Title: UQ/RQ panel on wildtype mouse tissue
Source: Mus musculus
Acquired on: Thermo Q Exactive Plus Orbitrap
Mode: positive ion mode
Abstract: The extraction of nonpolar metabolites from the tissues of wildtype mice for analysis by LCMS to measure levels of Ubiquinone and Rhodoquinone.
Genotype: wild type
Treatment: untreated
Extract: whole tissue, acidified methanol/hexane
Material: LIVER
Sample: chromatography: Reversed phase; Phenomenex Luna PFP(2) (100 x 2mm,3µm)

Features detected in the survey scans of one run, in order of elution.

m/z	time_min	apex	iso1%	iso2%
896.492	10.21	2.0e4	-	-
855.577	10.22	4.6e4	-	-
906.608	10.22	2.6e4	-	-
903.595	10.22	3.5e4	-	-
890.545	10.22	2.4e4	-	-
802.467	10.22	5.2e4	-	-
858.597	10.23	3.7e4	-	-
731.554	10.23	1.8e4	-	-
908.503	10.23	3.1e4	-	-
814.541	10.24	4.3e4	-	-
776.528	10.24	2.4e4	-	-
818.439	10.24	2.2e4	-	-
858.478	10.24	1.8e4	-	-
826.525	10.25	2.0e4	-	-
803.481	10.25	2.1e4	-	-
778.544	10.26	4.5e4	-	-
774.588	10.26	2.2e4	-	-
852.548	10.26	2.1e4	-	-
795.572	10.26	3.4e4	-	-
818.573	10.26	3.3e4	-	-
815.548	10.26	2.6e4	-	-
990.466	10.26	2.1e4	-	-
849.483	10.26	1.8e4	-	-
802.486	10.26	4.0e4	-	-
923.506	10.26	2.2e4	-	-
910.541	10.27	3.2e4	-	-
824.459	10.27	2.5e4	-	-
781.016	10.27	1.9e4	-	-
800.498	10.27	1.8e4	-	-
779.550	10.27	2.3e4	-	-
824.471	10.27	2.2e4	-	-
740.742	10.28	3.6e4	-	-
878.566	10.28	2.5e4	-	-
870.541	10.28	1.9e4	-	-
850.491	10.28	2.5e4	-	-
840.448	10.28	2.3e4	-	-
889.581	10.28	3.8e4	-	-
866.516	10.28	3.0e4	-	-
852.567	10.28	2.6e4	-	-
872.479	10.28	2.0e4	-	-
